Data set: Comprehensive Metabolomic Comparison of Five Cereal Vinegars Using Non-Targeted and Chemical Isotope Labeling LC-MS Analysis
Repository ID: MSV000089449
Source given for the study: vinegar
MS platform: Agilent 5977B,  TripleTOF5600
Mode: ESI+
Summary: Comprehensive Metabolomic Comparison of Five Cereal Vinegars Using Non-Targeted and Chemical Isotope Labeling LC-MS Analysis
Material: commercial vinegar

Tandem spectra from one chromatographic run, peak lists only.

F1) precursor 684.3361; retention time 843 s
strong (>30%): 171.090 245.112 327.145 440.225 684.333
medium (5-30%): 144.081 310.117 358.194
weak (<5%): 184.072 199.088 216.109 299.152 341.013 666.309

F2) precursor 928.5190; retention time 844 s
strong (>30%): 475.248 476.253
medium (5-30%): 910.424 928.516
weak (<5%): 576.275 704.347 704.363

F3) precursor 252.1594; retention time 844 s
strong (>30%): 138.090 252.159
medium (5-30%): 121.057 122.059 123.069 148.076
weak (<5%): 56.966 149.080

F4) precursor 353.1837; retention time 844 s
strong (>30%): 353.181
medium (5-30%): 70.067 119.059 121.064 130.051 137.071 144.083 210.112 215.064 224.104 233.127 238.153 239.108 239.122

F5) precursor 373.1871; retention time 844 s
strong (>30%): 170.060 268.999 357.070
medium (5-30%): 73.049 144.083 171.093 241.136 252.954 252.965 267.000 267.997 269.132 283.048 355.177

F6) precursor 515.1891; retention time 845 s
strong (>30%): 214.162 273.111 319.129 339.141 497.203 497.235
medium (5-30%): 144.107 193.092

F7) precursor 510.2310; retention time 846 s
strong (>30%): 249.109 321.131
medium (5-30%): 152.074 173.095 189.085 201.087 233.112 280.100 492.157 510.235
weak (<5%): 70.066 159.079 215.135 378.155

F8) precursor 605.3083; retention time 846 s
strong (>30%): 263.133 297.188 349.207 419.224 490.180
medium (5-30%): 120.077

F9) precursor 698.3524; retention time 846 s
strong (>30%): 698.349
medium (5-30%): 70.066 215.138 217.133 245.112 337.140 343.217 360.224 456.216 459.257 490.278 583.331 662.213 680.331

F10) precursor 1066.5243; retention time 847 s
strong (>30%): 470.226 714.339 1066.529
medium (5-30%): 217.128 226.123 244.132 245.112 353.188 569.311 597.293 597.329 822.422 823.405 1048.416

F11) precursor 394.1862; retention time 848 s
strong (>30%): 175.076 235.094
medium (5-30%): 129.075 131.049 137.058 147.085 163.072 185.057 205.088 209.080 341.135 376.250 394.190
weak (<5%): 160.044

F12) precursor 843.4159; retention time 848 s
strong (>30%): 843.407
medium (5-30%): 226.116 227.117 244.129 245.113 245.137 246.116 470.208 471.198 471.223 472.216 486.266 598.297 599.324

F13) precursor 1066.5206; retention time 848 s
strong (>30%): 714.338 1066.517
medium (5-30%): 226.123 244.131 245.110 470.226 470.246 471.225 597.306 822.421 823.409
weak (<5%): 217.127 353.175 694.355

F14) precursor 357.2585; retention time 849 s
strong (>30%): 70.067 243.165 244.173 339.129
medium (5-30%): 71.071 115.040 146.118 147.122 173.071 176.077 183.151 212.154 243.178 357.255

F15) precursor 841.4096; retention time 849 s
strong (>30%): 226.119 244.128 245.113 470.224 597.304 841.411
medium (5-30%): 227.102 372.187 373.188 453.195 486.273 617.288
weak (<5%): 70.067 120.080

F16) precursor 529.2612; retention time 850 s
strong (>30%): 302.069 303.173 321.173 483.169 511.271 529.267
medium (5-30%): 70.068 120.080 212.146 239.043 245.135 375.139 483.182 493.187

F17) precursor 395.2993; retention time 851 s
strong (>30%): 93.067 95.049 135.082 151.114 161.138 173.094 177.043 221.121 236.142 289.180 305.243 359.271 377.131 377.285

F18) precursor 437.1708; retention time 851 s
strong (>30%): 378.095 420.138
medium (5-30%): 169.065 227.119 234.064 262.062 306.049 318.047 321.082 337.124 346.063 349.069 366.095 437.166

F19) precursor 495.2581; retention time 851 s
strong (>30%): 212.146 305.121 352.209 382.163 398.202
medium (5-30%): 188.069 212.135 251.133 285.106 285.125 304.147 423.118 423.165 477.100

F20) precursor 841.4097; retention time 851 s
strong (>30%): 244.129 470.223 841.406
medium (5-30%): 226.117 227.099 245.112 597.292 598.283 617.283
weak (<5%): 70.067 147.075 199.106 373.183 453.195

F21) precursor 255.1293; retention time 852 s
strong (>30%): 167.115
medium (5-30%): 68.053 80.052 91.054 93.071 111.051 139.129 145.109 147.024 213.125 237.102
weak (<5%): 69.070 122.100 150.096

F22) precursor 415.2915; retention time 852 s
strong (>30%): 86.098 245.178 397.305
medium (5-30%): 143.120 171.112 211.087 212.141 229.165 245.194 268.111 284.191 284.206 397.145 397.283

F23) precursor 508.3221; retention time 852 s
strong (>30%): 212.145 213.147 229.169 230.172
medium (5-30%): 144.079 145.069 156.075 159.117 168.085 170.091 177.050 201.149 280.101
weak (<5%): 247.095

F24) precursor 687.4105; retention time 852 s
strong (>30%): 229.159 326.209
medium (5-30%): 136.083 212.138 213.121 235.147 413.117 459.268 469.203 471.261 565.198 641.250
weak (<5%): 70.068 229.147

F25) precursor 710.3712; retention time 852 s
strong (>30%): 369.142 482.223 595.304
medium (5-30%): 101.069 212.141 241.082 454.226 454.246 692.334 710.363
weak (<5%): 258.115 523.233 567.354 610.332

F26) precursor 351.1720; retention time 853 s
strong (>30%): 318.132 333.162 351.169
medium (5-30%): 161.107 168.066 168.078 186.105 197.071 199.119 206.089 288.089 305.122 307.151 319.142

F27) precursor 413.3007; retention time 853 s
strong (>30%): 377.284 395.289 413.302
medium (5-30%): 175.075 177.092 218.055 254.169 271.172 289.183 323.126 342.239 359.273 360.258 383.108

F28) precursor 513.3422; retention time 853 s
strong (>30%): 212.142 229.170
medium (5-30%): 144.089 156.085 168.080 169.090 170.095 200.138 215.139 257.186 285.185 495.138
weak (<5%): 70.067 269.108

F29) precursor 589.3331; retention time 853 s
strong (>30%): 229.153 234.125 262.116 361.185
medium (5-30%): 70.068 120.080 172.082 175.084 212.139 217.104 256.142 302.150 343.178 344.160

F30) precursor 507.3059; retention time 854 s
strong (>30%): 212.141 229.167 314.222
medium (5-30%): 86.098 143.118 170.097 171.112 200.139 201.053 228.131 229.139 279.078 313.227 489.177

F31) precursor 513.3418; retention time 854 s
strong (>30%): 212.143 229.171
medium (5-30%): 144.085 144.098 170.099 175.114 177.047 182.097 200.153 216.144 285.189 351.123
weak (<5%): 169.091 264.136

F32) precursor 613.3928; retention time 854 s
strong (>30%): 212.137 229.153 301.175 316.187 374.221 613.385
medium (5-30%): 70.070 157.091 157.133 185.092 211.139 215.124 298.213 385.240

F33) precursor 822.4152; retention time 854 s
strong (>30%): 226.115 451.231 822.419
medium (5-30%): 120.081 434.190 597.280 597.306 598.285 598.307 804.385
weak (<5%): 372.182 469.256 597.337 804.184

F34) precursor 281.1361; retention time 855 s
strong (>30%): 281.138
medium (5-30%): 69.074 73.048 77.043 115.053 126.944 149.023 150.016 150.026 151.027 175.067 209.076 250.960 265.015

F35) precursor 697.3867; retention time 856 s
strong (>30%): 285.157 396.188 453.210 538.296 566.291
medium (5-30%): 186.090 226.078 243.110 311.182 356.193 436.185 521.269 549.266 680.355

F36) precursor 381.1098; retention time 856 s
strong (>30%): 267.079 295.070 363.095
medium (5-30%): 105.044 127.056 148.070 161.031 172.065 185.059 207.113 241.049 307.103 335.090 345.087

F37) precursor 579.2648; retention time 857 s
strong (>30%): 144.080 171.088 182.054 257.090 286.112 301.142 417.220
medium (5-30%): 154.061 199.085 212.136 269.086 358.152 400.181 417.247

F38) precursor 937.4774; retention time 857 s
strong (>30%): 538.298 694.353 937.469
medium (5-30%): 183.150 244.130 330.219 339.205 453.203 453.224 486.280 566.297 566.321 582.309 583.324

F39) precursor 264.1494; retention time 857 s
strong (>30%): 236.117 264.148
medium (5-30%): 142.065 154.062 167.071 168.079 180.079 193.075 195.090 220.087 221.093 234.100 248.117 249.123

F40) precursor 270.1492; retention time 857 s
strong (>30%): 156.080 270.152
medium (5-30%): 77.037 78.033 105.067 127.054 128.063 154.063 170.095 184.082
weak (<5%): 115.054 129.073 179.067 212.102

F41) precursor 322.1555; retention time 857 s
strong (>30%): 236.119 322.153
medium (5-30%): 167.073 168.079 195.089 221.096
weak (<5%): 142.060 180.078 235.106 248.126 276.156 276.200

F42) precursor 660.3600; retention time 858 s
strong (>30%): 213.123 335.162
medium (5-30%): 136.075 144.105 448.220 448.234 448.259
weak (<5%): 70.068 116.070 226.113 249.157 464.191 607.198 642.321

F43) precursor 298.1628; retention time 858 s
strong (>30%): 249.988 266.020 282.044 298.164
medium (5-30%): 74.051 110.060 171.096 178.014 192.006 202.052 208.029 226.105 265.017 282.064

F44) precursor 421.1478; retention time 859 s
strong (>30%): 132.080 149.062 181.046 208.074
medium (5-30%): 121.066 133.026 137.062 150.086 155.067 161.060 165.056 179.072 225.069 403.211

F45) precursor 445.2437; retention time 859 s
strong (>30%): 86.096 147.063 173.124 199.181 227.180 288.171 332.155 341.026 445.247
medium (5-30%): 202.053 245.187 319.157 426.979 427.145

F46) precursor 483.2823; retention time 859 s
strong (>30%): 70.069 199.110 227.102 340.187
medium (5-30%): 144.093 144.105 154.089 251.118 256.083 257.186 275.126 386.183 483.284

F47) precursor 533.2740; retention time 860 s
strong (>30%): 244.129 354.177
medium (5-30%): 70.066 84.041 147.078 185.162 186.167 198.132 217.130 226.118 244.101 277.096 434.211 533.267

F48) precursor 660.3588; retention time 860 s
strong (>30%): 213.123 335.162 660.351
medium (5-30%): 70.068 136.076 407.220 448.224 448.254
weak (<5%): 86.098 241.161 303.158 545.299 547.229 642.282

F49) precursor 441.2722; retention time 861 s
strong (>30%): 145.027 177.054
medium (5-30%): 72.082 86.096 117.033 120.077 149.059 185.164 233.119 309.099 342.193
weak (<5%): 97.028 167.064

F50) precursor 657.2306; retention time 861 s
strong (>30%): 657.221
weak (<5%): 177.050 181.099 205.044 244.132 266.101 354.095 382.235 474.239 523.173 560.311 629.231 639.186 639.270

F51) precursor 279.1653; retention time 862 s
strong (>30%): 120.080 149.023
medium (5-30%): 65.041 77.040 103.054 121.028 201.047
weak (<5%): 93.034

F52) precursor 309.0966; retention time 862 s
strong (>30%): 145.028 177.053
medium (5-30%): 89.039 117.032 134.064 149.060 156.086
weak (<5%): 71.021 129.068 159.119 180.077

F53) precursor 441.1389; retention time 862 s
strong (>30%): 145.029 177.054
medium (5-30%): 70.067 89.041 117.033 120.084 181.097 185.162 213.163 233.126 297.159 309.089 309.103 441.142

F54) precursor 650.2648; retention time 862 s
strong (>30%): 177.054 309.098
medium (5-30%): 145.027 441.137
weak (<5%): 195.067 291.087 405.126

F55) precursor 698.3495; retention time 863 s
strong (>30%): 454.246 698.350
medium (5-30%): 185.108 226.111 245.116 341.155 349.190 352.217 358.194 680.237
weak (<5%): 156.074 158.096 184.075 213.122

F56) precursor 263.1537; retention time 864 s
strong (>30%): 171.091 172.096 263.152
medium (5-30%): 79.056 103.053 156.066 159.091 215.081
weak (<5%): 91.054 111.054 131.063 139.119 144.061 215.094

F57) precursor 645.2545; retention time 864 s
strong (>30%): 383.149 441.160 473.183
medium (5-30%): 167.066 217.088 247.067 247.100 305.122 330.108 339.115 351.118 401.170 461.189 627.235

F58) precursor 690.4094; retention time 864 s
strong (>30%): 70.070 147.104 173.128 279.148 373.182 376.176 376.202 377.174 377.198 526.238 681.889
medium (5-30%): 73.063 355.159 367.158

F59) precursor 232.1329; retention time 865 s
strong (>30%): 91.051 103.051 121.063
medium (5-30%): 70.068 77.037 77.044 86.099 93.070 232.135
weak (<5%): 56.966 107.074 112.071

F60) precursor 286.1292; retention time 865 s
strong (>30%): 137.059 179.070 268.227
medium (5-30%): 70.065 94.042 95.088 122.036 250.212 250.231
weak (<5%): 67.055 81.069 91.055 240.116
